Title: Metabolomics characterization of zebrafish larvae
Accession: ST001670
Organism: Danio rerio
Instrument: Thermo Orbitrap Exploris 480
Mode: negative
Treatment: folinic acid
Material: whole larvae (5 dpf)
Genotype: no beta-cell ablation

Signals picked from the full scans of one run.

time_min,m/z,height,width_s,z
6.74,181.000,6.7e4,10,-
6.74,168.981,6.3e4,5,-
6.74,231.135,5.8e4,9,-
6.75,128.035,4.8e5,5,1
6.75,194.906,2.5e5,7,-
6.75,202.029,6.3e4,5,-
6.75,226.115,6.0e4,11,-
6.77,317.148,1.4e5,4,-
6.77,254.100,1.2e5,6,-
6.77,208.935,1.1e5,6,-
6.77,91.004,1.0e5,40,-
6.78,93.009,4.6e5,18,1
6.78,103.015,1.5e5,29,-
6.78,178.053,1.5e5,12,-
6.78,268.122,1.1e5,7,-
6.78,317.092,9.7e4,5,-
6.78,271.052,8.7e4,5,-
6.78,195.075,7.5e4,6,-
6.78,305.081,6.6e4,4,-
6.78,188.056,6.3e4,6,-
6.78,279.075,6.0e4,4,-
6.79,226.075,3.6e5,6,-
6.79,269.055,2.8e5,3,-
6.79,105.038,2.2e5,7,-
6.79,108.029,1.8e5,21,-
6.79,212.090,1.8e5,7,-
6.79,233.078,1.7e5,10,-
6.79,283.164,1.7e5,5,-
6.79,137.105,1.5e5,6,-
6.79,297.090,1.1e5,7,-
6.79,149.028,9.1e4,6,-
6.79,224.023,6.9e4,5,-
6.79,324.058,6.2e4,5,-
6.79,280.086,6.0e4,5,-
6.80,152.986,3.2e5,6,-
6.80,198.075,2.7e5,5,-
6.80,346.066,2.3e5,9,-
6.80,158.082,1.4e5,7,-
6.80,254.090,1.1e5,6,-
6.80,187.072,9.1e4,5,-
6.80,203.067,6.3e4,5,-
6.80,118.016,5.7e4,13,-
6.81,268.105,6.4e4,7,-
6.81,320.098,6.3e4,9,-
6.81,255.084,5.8e4,9,-
6.82,313.043,3.6e5,7,1
6.82,282.941,2.0e5,5,-
6.82,318.060,1.4e5,5,-
6.82,364.092,8.3e4,7,-
6.82,281.045,7.3e4,4,-
6.83,266.946,2.0e5,8,-
6.83,194.013,1.4e5,7,-
6.83,122.000,1.2e5,7,-
6.83,166.003,1.1e5,6,-
6.83,333.034,7.0e4,5,-
6.83,528.755,6.7e4,12,2
6.86,121.030,2.4e5,4,-
6.86,426.109,2.1e5,6,1
6.86,183.016,1.5e5,10,-
6.86,381.124,1.2e5,5,-
6.86,273.109,7.3e4,3,-
6.86,235.009,7.2e4,6,-
6.87,357.031,4.6e5,6,1
6.87,168.018,4.4e5,7,1
6.87,334.042,1.5e5,7,-
6.87,105.019,1.1e5,24,-
6.87,124.015,8.8e4,7,-
6.87,450.113,6.1e4,4,-
6.87,373.005,5.8e4,5,-
6.88,424.122,9.9e4,4,-
6.88,425.059,8.8e4,6,-
6.88,249.024,8.0e4,6,-
6.88,455.129,7.9e4,5,-
6.89,88.004,4.0e5,3,-
6.89,359.048,1.4e5,9,-
6.89,353.056,6.4e4,8,-
6.89,537.097,5.9e4,5,-
6.90,117.019,4.5e5,3,-
6.90,521.747,1.6e5,4,2
6.90,187.010,1.1e5,37,-
6.90,286.098,1.0e5,5,-
6.90,119.026,1.0e5,5,-
6.90,179.029,9.7e4,10,-
6.90,313.060,9.2e4,4,-
6.90,311.043,9.0e4,5,-
6.90,295.049,6.4e4,3,-
6.90,301.098,5.8e4,3,-
6.90,369.032,5.6e4,8,-
6.91,210.089,2.2e5,7,-
6.91,220.958,1.3e5,3,-
6.91,289.061,1.3e5,5,-
6.91,473.261,1.1e5,5,-
6.92,76.040,4.9e5,5,-
6.92,369.069,1.8e5,11,-
6.92,103.022,1.5e5,5,-
6.92,119.026,1.4e5,3,-
6.92,123.037,1.2e5,5,-
6.94,333.117,3.1e5,5,-
6.94,187.109,1.8e5,11,-
6.94,110.071,1.2e5,5,-
